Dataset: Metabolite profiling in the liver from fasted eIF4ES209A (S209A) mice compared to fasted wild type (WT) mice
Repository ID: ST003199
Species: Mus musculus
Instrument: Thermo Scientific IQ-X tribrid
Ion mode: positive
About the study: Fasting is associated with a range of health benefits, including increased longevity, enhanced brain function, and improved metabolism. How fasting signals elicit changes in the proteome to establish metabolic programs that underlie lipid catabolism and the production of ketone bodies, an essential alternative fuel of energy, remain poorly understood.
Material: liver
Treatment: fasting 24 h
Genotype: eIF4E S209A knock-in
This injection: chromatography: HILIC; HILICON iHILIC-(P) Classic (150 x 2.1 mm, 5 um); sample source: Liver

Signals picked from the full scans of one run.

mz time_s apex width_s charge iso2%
90.055 442 2.5e7 6 1 1
361.166 444 3.8e6 9 1 5
263.146 444 1.6e6 7 1 -
132.077 445 1.8e8 12 1 -
133.080 445 8.3e6 12 1 -
389.180 445 3.3e6 6 1 -
487.199 445 2.8e6 7 1 3
515.213 445 2.0e6 6 1 -
133.074 445 1.8e6 12 1 -
258.110 447 1.5e8 10 1 1
104.107 447 2.6e6 10 1 -
132.081 448 1.6e6 13 1 47
238.092 448 9.1e5 9 - -
110.027 449 5.0e6 7 1 5
397.095 449 8.3e5 7 1 -
111.055 449 7.5e5 12 - -
288.075 451 6.3e7 10 1 4
575.143 451 8.8e6 7 1 10
129.066 451 6.9e6 7 1 -
666.133 451 2.1e6 9 1 5
251.070 451 1.5e6 7 - -
204.087 451 9.8e5 7 - -
186.076 451 6.4e5 6 - -
862.210 452 1.8e6 7 1 21
168.033 452 1.1e6 9 - -
252.054 452 6.3e5 9 - -
148.061 454 9.2e5 9 - -
84.044 455 9.3e6 6 1 -
635.139 455 3.9e6 7 1 7
922.206 455 1.7e6 7 1 22
721.212 455 8.7e5 7 1 -
348.071 457 5.7e7 12 1 2
434.145 457 4.5e6 9 1 4
982.201 457 7.8e5 6 1 14
147.076 458 2.0e8 13 1 1
130.050 458 1.1e8 13 1 1
148.080 458 1.2e7 12 1 1
101.071 458 3.9e6 12 1 -
695.134 458 3.4e6 9 1 6
261.145 460 2.9e7 10 1 1
84.044 460 1.2e7 13 1 -
595.159 460 2.3e6 9 1 11
655.154 461 1.5e6 7 1 8
133.061 461 1.1e6 13 - -
147.085 461 6.6e5 10 - -
308.091 462 8.9e7 12 1 4
615.175 462 1.9e6 7 1 9
189.123 462 1.8e6 10 1 -
179.049 462 1.8e6 10 1 5
146.093 464 2.4e6 9 - -
664.117 467 5.5e7 7 1 6
190.119 467 1.4e6 7 1 -
73.790 467 1.2e6 7 - -
971.200 467 1.1e6 7 1 13
190.071 467 1.0e6 7 - -
198.089 467 9.3e5 9 - -
236.095 467 6.9e5 7 - -
148.061 468 9.5e7 7 1 1
132.077 468 1.1e7 9 1 7
102.055 468 4.4e6 7 1 -
194.058 468 2.5e6 7 1 -
266.056 468 1.5e6 7 1 -
86.060 468 1.1e6 6 1 -
73.792 468 8.6e5 7 - -
123.055 470 1.5e7 12 1 -
90.055 471 1.4e7 12 1 -
168.044 471 3.1e6 9 1 4
104.071 473 8.1e6 10 1 -
176.103 473 3.6e6 10 1 -
86.060 473 1.4e6 6 1 -
220.082 473 1.2e6 12 1 -
116.107 473 7.1e5 12 - -
87.044 474 1.6e6 4 1 -
156.077 476 3.5e7 9 1 -
212.095 476 2.1e7 15 1 4
106.050 476 3.3e6 7 1 -
118.086 476 2.6e6 7 1 -
110.071 476 2.6e6 9 1 -
76.039 476 9.9e5 9 - -
266.124 476 9.6e5 7 1 -
318.130 476 8.5e5 16 1 5
347.157 476 7.6e5 7 1 -
222.080 477 3.4e7 7 1 4
123.056 477 7.5e6 9 - -
205.053 477 4.2e6 7 - -
152.049 477 2.2e6 7 - -
433.168 477 1.5e6 6 1 8
145.050 479 1.8e6 7 1 -
134.045 480 8.4e6 9 1 1
470.145 480 3.9e6 7 1 4
245.114 480 1.1e6 9 1 -
88.039 480 9.7e5 10 - -
116.034 480 7.9e5 9 - -
156.042 480 6.2e5 7 - -
162.076 482 1.9e7 9 1 1
216.063 482 6.9e6 7 1 1
118.061 482 5.5e6 9 1 -
144.066 482 2.2e6 9 1 -
310.114 482 1.2e6 9 1 -
198.053 482 1.1e6 9 1 -
768.123 483 6.8e6 9 1 9
184.073 485 7.6e7 12 1 1
143.118 485 1.5e6 13 1 -
126.091 485 6.3e5 13 1 -
367.140 486 1.7e6 7 1 -
252.108 488 7.2e5 11 1 -
306.130 488 6.5e5 9 1 -
164.092 489 6.9e5 8 1 -
202.071 491 3.4e6 8 1 -
184.062 491 7.3e5 9 1 -
176.103 492 1.0e7 8 1 1
159.077 492 4.2e6 8 1 -
425.045 492 1.3e6 9 1 3
173.021 497 1.3e7 9 1 1
98.984 497 4.2e6 9 - -
345.035 497 2.3e6 6 1 2
205.082 498 6.6e6 9 1 1
231.098 498 1.4e6 10 1 -
333.141 500 8.5e6 9 1 2
176.067 500 4.4e6 7 1 1
470.145 500 2.9e6 10 1 4
497.057 500 1.8e6 6 1 4
196.073 500 1.0e6 9 1 -
325.044 503 8.4e6 9 1 2
97.028 503 1.5e6 9 1 -
649.079 503 1.3e6 7 1 6
249.064 503 9.4e5 10 1 -
489.115 506 8.7e6 9 1 3
164.074 506 1.6e6 9 1 4
102.055 506 9.3e5 9 1 -
175.083 507 2.0e6 9 1 -
138.055 510 2.3e6 9 1 -
168.066 510 8.3e5 9 1 -
204.087 512 8.7e6 9 1 1
608.090 512 5.1e6 11 1 5
186.076 512 4.2e6 9 1 -
354.140 512 7.9e5 24 1 3
144.066 512 7.8e5 9 1 -
172.072 512 6.7e5 9 1 -
353.113 515 3.0e6 8 1 4
212.044 515 2.2e6 8 1 2
342.140 515 1.0e6 11 1 -
132.077 516 1.8e6 9 1 -
114.066 516 1.5e6 9 1 -
399.145 516 1.4e6 8 1 4
298.097 516 1.2e6 11 1 -
277.140 516 1.1e6 8 1 -
122.081 516 7.2e5 23 - -
318.130 516 6.3e5 21 1 9
326.127 518 3.7e6 6 1 4
300.085 518 1.1e6 8 1 -
349.055 522 6.8e6 8 1 2
137.046 522 3.6e6 11 1 -
218.066 522 8.3e5 8 1 -
490.074 522 7.1e5 8 1 -
142.026 524 6.7e6 9 1 1
569.056 524 8.6e5 7 1 -
428.037 525 1.4e7 9 1 3
348.071 525 2.8e6 12 1 -
335.074 527 9.5e5 9 1 -
136.062 528 2.1e6 32 1 -
305.146 536 6.3e5 9 1 -
100.112 542 2.4e6 9 1 -
104.071 542 1.8e6 17 1 -
171.113 542 1.5e6 20 1 -
144.982 542 1.2e6 64 - -
214.091 542 7.5e5 20 1 -
318.130 542 6.7e5 12 1 -
124.087 542 6.5e5 86 - -
447.068 544 3.1e6 6 1 3
324.060 544 2.7e6 9 1 -
233.150 544 2.3e6 8 1 -
276.156 544 9.4e5 8 - -
389.133 544 7.4e5 8 1 -
631.149 548 1.1e6 6 - -
310.113 548 7.9e5 8 - -
273.037 548 6.5e5 8 - -
104.111 550 3.2e6 14 1 29
219.005 550 1.3e6 6 - -
237.016 550 7.4e5 9 - -
104.107 551 3.4e8 8 1 -
105.110 551 2.2e7 11 1 -
255.101 551 7.7e5 8 - -
105.110 553 2.0e7 12 1 -
104.110 553 6.7e6 12 1 14
104.104 553 2.3e6 12 - -
104.107 554 3.0e8 6 1 -
405.010 554 1.1e7 11 1 3
584.089 554 4.1e6 11 1 4
422.037 554 1.3e6 11 1 -
809.012 554 6.7e5 8 1 -
104.107 561 1.4e8 8 - -
295.150 562 8.5e5 11 - -
727.123 564 6.9e5 8 1 7
394.194 564 6.2e5 8 1 -
364.066 565 8.8e6 9 1 2
152.057 565 8.3e5 9 1 -
122.071 568 6.2e5 14 1 3
265.112 570 4.1e6 14 1 4
327.597 575 7.4e5 8 2 -
